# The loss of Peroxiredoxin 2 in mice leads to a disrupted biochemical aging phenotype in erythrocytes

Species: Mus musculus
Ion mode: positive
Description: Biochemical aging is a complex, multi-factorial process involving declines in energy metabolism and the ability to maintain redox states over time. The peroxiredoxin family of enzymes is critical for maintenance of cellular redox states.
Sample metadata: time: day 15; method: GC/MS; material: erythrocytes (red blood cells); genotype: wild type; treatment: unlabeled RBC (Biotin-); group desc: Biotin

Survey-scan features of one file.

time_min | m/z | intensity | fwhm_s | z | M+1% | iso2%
14.91 | 340.6 | 1.6e5 | 2 | - | - | -
14.92 | 339.9 | 6.6e4 | 4 | - | - | -
14.92 | 251.0 | 1.2e5 | 2 | - | - | -
14.92 | 194.2 | 8.5e4 | 7 | - | - | -
14.93 | 203.8 | 7.0e4 | 2 | - | - | -
14.93 | 175.3 | 6.1e4 | 2 | - | - | -
14.93 | 95.0 | 6.0e4 | 1 | - | - | -
14.93 | 177.0 | 1.2e5 | 2 | - | - | -
14.94 | 429.1 | 1.6e5 | 6 | - | - | -
14.94 | 131.1 | 8.7e4 | 3 | - | - | -
14.94 | 189.0 | 8.9e4 | 1 | - | - | -
14.94 | 103.0 | 8.5e4 | 2 | - | - | -
14.94 | 266.1 | 6.4e4 | 5 | - | - | -
14.96 | 280.0 | 8.3e4 | 4 | - | - | -
14.96 | 135.0 | 1.3e5 | 5 | 1 | 15 | -
14.96 | 249.1 | 1.0e5 | 1 | - | - | -
14.96 | 192.1 | 1.3e5 | 4 | - | - | -
14.97 | 342.1 | 2.0e5 | 21 | - | - | -
14.97 | 265.1 | 1.4e5 | 8 | - | - | -
14.98 | 210.1 | 9.5e4 | 3 | - | - | -
14.98 | 190.2 | 8.9e4 | 2 | - | - | -
14.98 | 295.0 | 8.2e4 | 1 | - | - | -
14.98 | 253.1 | 6.7e4 | 3 | - | - | -
14.98 | 205.5 | 1.8e5 | 4 | - | - | -
14.98 | 324.9 | 1.3e5 | 4 | - | - | -
14.99 | 343.1 | 1.4e5 | 6 | - | - | -
14.99 | 280.3 | 1.3e5 | 2 | - | - | -
14.99 | 97.1 | 9.5e4 | 3 | - | - | -
14.99 | 401.2 | 7.8e4 | 3 | - | - | -
14.99 | 313.4 | 6.3e4 | 2 | - | - | -
15.00 | 340.5 | 1.0e5 | 3 | - | - | -
15.00 | 59.2 | 8.5e4 | 2 | - | - | -
15.00 | 264.6 | 6.7e4 | 2 | - | - | -
15.00 | 77.1 | 6.6e4 | 6 | - | - | -
15.00 | 102.1 | 6.1e4 | 1 | - | - | -
15.00 | 81.1 | 1.2e5 | 2 | - | - | -
15.00 | 128.9 | 1.2e5 | 1 | - | - | -
15.00 | 55.1 | 9.9e4 | 2 | - | - | -
15.00 | 203.3 | 8.1e4 | 1 | - | - | -
15.00 | 69.1 | 7.5e4 | 2 | - | - | -
15.00 | 145.1 | 7.3e4 | 2 | - | - | -
15.00 | 71.1 | 6.1e4 | 4 | - | - | -
15.00 | 269.1 | 6.0e4 | 3 | - | - | -
15.01 | 117.0 | 8.9e4 | 3 | - | - | -
15.01 | 328.2 | 8.1e4 | 2 | - | - | -
15.01 | 57.2 | 7.3e4 | 3 | - | - | -
15.01 | 252.8 | 6.5e4 | 2 | - | - | -
15.02 | 134.0 | 8.6e4 | 3 | - | - | -
15.02 | 78.2 | 6.3e4 | 2 | - | - | -
15.02 | 299.2 | 6.2e4 | 2 | - | - | -
15.03 | 415.1 | 1.3e5 | 1 | - | - | -
15.03 | 339.3 | 7.5e4 | 5 | - | - | -
15.03 | 356.2 | 8.6e4 | 3 | - | - | -
15.03 | 210.2 | 9.5e4 | 1 | - | - | -
15.03 | 326.0 | 8.5e4 | 2 | - | - | -
15.04 | 55.1 | 9.2e4 | 4 | - | - | -
15.04 | 179.2 | 7.7e4 | 2 | - | - | -
15.04 | 146.0 | 7.4e4 | 2 | - | - | -
15.04 | 268.1 | 7.3e4 | 4 | - | - | -
15.04 | 313.0 | 6.7e4 | 1 | - | - | -
15.05 | 190.3 | 8.0e4 | 3 | - | - | -
15.05 | 96.4 | 1.1e5 | 4 | - | - | -
15.05 | 133.8 | 6.5e4 | 2 | - | - | -
15.05 | 279.2 | 6.5e4 | 3 | - | - | -
15.05 | 431.2 | 6.1e4 | 8 | - | - | -
15.05 | 429.3 | 1.5e5 | 2 | - | - | -
15.05 | 197.3 | 7.7e4 | 2 | - | - | -
15.06 | 93.1 | 7.2e4 | 1 | - | - | -
15.06 | 87.1 | 7.0e4 | 1 | - | - | -
15.07 | 95.2 | 7.8e4 | 2 | - | - | -
15.08 | 205.7 | 1.3e5 | 2 | - | - | -
15.08 | 356.2 | 9.6e4 | 2 | - | - | -
15.08 | 162.3 | 6.6e4 | 2 | - | - | -
15.08 | 72.2 | 2.4e5 | 2 | - | - | -
15.08 | 326.7 | 1.1e5 | 3 | - | - | -
15.09 | 89.1 | 6.2e4 | 2 | - | - | -
15.09 | 190.3 | 6.1e4 | 2 | - | - | -
15.10 | 267.1 | 1.7e5 | 5 | - | - | -
15.10 | 430.1 | 9.6e4 | 2 | - | - | -
15.10 | 149.1 | 8.3e4 | 5 | - | - | -
15.10 | 94.8 | 7.8e4 | 4 | - | - | -
15.10 | 203.3 | 7.5e4 | 2 | - | - | -
15.11 | 115.0 | 6.6e4 | 2 | - | - | -
15.11 | 266.6 | 1.2e5 | 2 | - | - | -
15.11 | 324.8 | 1.0e5 | 1 | - | - | -
15.11 | 194.2 | 9.2e4 | 4 | - | - | -
15.11 | 131.0 | 8.9e4 | 2 | - | - | -
15.11 | 253.1 | 8.2e4 | 2 | - | - | -
15.11 | 284.3 | 6.7e4 | 2 | 1 | 17 | -
15.12 | 204.5 | 8.9e4 | 2 | - | - | -
15.12 | 268.2 | 6.5e4 | 1 | - | - | -
15.12 | 131.3 | 6.1e4 | 3 | - | - | -
15.13 | 134.2 | 6.9e4 | 3 | - | - | -
15.13 | 132.2 | 6.1e4 | 2 | - | - | -
15.13 | 340.2 | 9.3e4 | 5 | - | - | -
15.13 | 95.4 | 9.2e4 | 2 | - | - | -
15.13 | 146.1 | 7.9e4 | 2 | - | - | -
15.13 | 357.2 | 7.1e4 | 2 | - | - | -
15.13 | 399.2 | 6.1e4 | 1 | - | - | -
15.14 | 96.0 | 1.8e5 | 6 | - | - | -
15.14 | 489.3 | 6.1e4 | 2 | - | - | -
15.15 | 251.0 | 8.5e4 | 4 | - | - | -
15.15 | 179.1 | 7.4e4 | 1 | - | - | -
15.15 | 197.2 | 7.1e4 | 4 | - | - | -
15.15 | 416.2 | 6.0e4 | 1 | 1 | 32 | -
15.15 | 102.8 | 6.3e4 | 2 | - | - | -
15.15 | 295.1 | 6.3e4 | 5 | - | - | -
15.16 | 96.2 | 2.2e5 | 9 | - | - | -
15.16 | 299.2 | 7.9e4 | 1 | - | - | -
15.16 | 210.3 | 7.4e4 | 2 | - | - | -
15.16 | 219.0 | 1.0e5 | 1 | - | - | -
15.16 | 356.0 | 8.3e4 | 3 | - | - | -
15.17 | 415.1 | 9.5e4 | 12 | - | - | -
15.17 | 176.4 | 9.4e4 | 2 | - | - | -
15.17 | 222.2 | 6.3e4 | 6 | - | - | -
15.17 | 205.2 | 1.6e5 | 4 | - | - | -
15.17 | 78.1 | 6.3e4 | 2 | - | - | -
15.18 | 135.1 | 9.9e4 | 6 | - | - | -
15.18 | 148.1 | 1.3e5 | 2 | - | - | -
15.18 | 430.1 | 1.1e5 | 3 | - | - | -
15.18 | 97.1 | 7.5e4 | 3 | - | - | -
15.18 | 205.7 | 1.8e5 | 4 | - | - | -
15.19 | 340.7 | 1.9e5 | 3 | - | - | -
15.19 | 315.1 | 6.4e4 | 2 | - | - | -
15.19 | 324.3 | 6.5e4 | 2 | - | - | -
15.20 | 284.3 | 6.9e4 | 3 | - | - | -
15.20 | 190.5 | 6.2e4 | 2 | - | - | -
15.21 | 431.2 | 6.8e4 | 2 | - | - | -
15.21 | 189.4 | 6.7e4 | 2 | - | - | -
15.21 | 177.1 | 1.0e5 | 6 | - | - | -
15.21 | 131.2 | 7.5e4 | 2 | - | - | -
15.21 | 125.2 | 7.3e4 | 2 | - | - | -
15.22 | 325.0 | 1.6e5 | 7 | - | - | -
15.22 | 146.1 | 9.3e4 | 2 | - | - | -
15.22 | 429.5 | 7.0e4 | 2 | - | - | -
15.22 | 194.2 | 6.5e4 | 6 | - | - | -
15.23 | 340.3 | 9.8e4 | 2 | - | - | -
15.23 | 269.2 | 8.6e4 | 4 | - | - | -
15.23 | 328.0 | 8.4e4 | 7 | - | - | -
15.23 | 163.1 | 7.4e4 | 2 | - | - | -
15.23 | 279.4 | 8.1e4 | 2 | - | - | -
15.23 | 76.9 | 6.1e4 | 3 | - | - | -
15.23 | 51.1 | 6.5e4 | 1 | - | - | -
15.24 | 267.8 | 8.0e4 | 1 | - | - | -
15.24 | 165.1 | 7.8e4 | 2 | - | - | -
15.25 | 119.0 | 7.9e4 | 2 | - | - | -
15.25 | 148.9 | 9.7e4 | 1 | - | - | -
15.25 | 96.8 | 9.2e4 | 3 | - | - | -
15.25 | 116.9 | 6.6e4 | 1 | - | - | -
15.26 | 266.2 | 7.5e4 | 3 | - | - | -
15.27 | 399.2 | 7.9e4 | 2 | - | - | -
15.27 | 179.1 | 6.7e4 | 1 | - | - | -
15.27 | 339.3 | 6.5e4 | 2 | - | - | -
15.28 | 59.1 | 8.1e4 | 3 | - | - | -
15.28 | 219.1 | 7.2e4 | 2 | - | - | -
15.28 | 221.2 | 1.3e5 | 3 | - | - | -
15.28 | 117.1 | 6.7e4 | 4 | - | - | -
15.29 | 95.5 | 9.7e4 | 2 | - | - | -
15.29 | 299.2 | 6.9e4 | 1 | - | - | -
15.30 | 248.7 | 6.4e4 | 2 | - | - | -
15.30 | 163.0 | 6.9e4 | 3 | - | - | -
15.30 | 204.7 | 9.8e4 | 7 | - | - | -
15.30 | 430.4 | 6.3e4 | 2 | - | - | -
15.30 | 132.0 | 6.1e4 | 4 | - | - | -
15.31 | 354.8 | 1.7e5 | 3 | - | - | -
15.31 | 135.1 | 1.2e5 | 2 | - | - | -
15.31 | 179.0 | 6.2e4 | 2 | - | - | -
15.31 | 250.7 | 6.0e4 | 3 | - | - | -
15.32 | 343.3 | 1.1e5 | 4 | - | - | -
15.32 | 221.4 | 1.0e5 | 2 | - | - | -
15.32 | 115.0 | 6.2e4 | 2 | - | - | -
15.32 | 279.3 | 6.2e4 | 5 | - | - | -
15.32 | 269.1 | 6.2e4 | 3 | - | - | -
15.32 | 250.1 | 6.2e4 | 4 | - | - | -
15.33 | 146.5 | 1.4e5 | 3 | - | - | -
15.33 | 249.1 | 1.1e5 | 3 | - | - | -
15.33 | 401.1 | 9.4e4 | 2 | - | - | -
15.33 | 192.1 | 1.4e5 | 2 | - | - | -
15.33 | 95.2 | 8.9e4 | 1 | - | - | -
15.33 | 77.1 | 7.9e4 | 3 | - | - | -
15.33 | 194.2 | 6.7e4 | 2 | - | - | -
15.35 | 429.2 | 1.7e5 | 16 | - | - | -
15.35 | 355.2 | 1.5e5 | 11 | - | - | -
15.35 | 117.2 | 6.9e4 | 3 | - | - | -
15.35 | 264.8 | 6.6e4 | 3 | - | - | -
15.35 | 118.6 | 8.2e4 | 2 | - | - | -
15.37 | 96.5 | 1.1e5 | 2 | - | - | -
15.37 | 401.1 | 8.8e4 | 3 | 1 | 30 | -
15.37 | 149.1 | 8.4e4 | 2 | - | - | -
15.37 | 132.3 | 1.3e5 | 2 | - | - | -
15.37 | 162.7 | 6.4e4 | 2 | - | - | -
15.37 | 206.1 | 2.5e5 | 3 | - | - | -
15.37 | 72.2 | 1.8e5 | 2 | - | - | -
15.37 | 265.1 | 1.5e5 | 1 | - | - | -
15.38 | 340.3 | 1.2e5 | 2 | - | - | -
15.38 | 430.3 | 6.5e4 | 4 | - | - | -
15.38 | 326.2 | 9.5e4 | 3 | - | - | -
15.38 | 339.1 | 7.0e4 | 3 | - | - | -
15.38 | 179.1 | 6.2e4 | 3 | - | - | -
15.39 | 280.2 | 1.1e5 | 4 | - | - | -
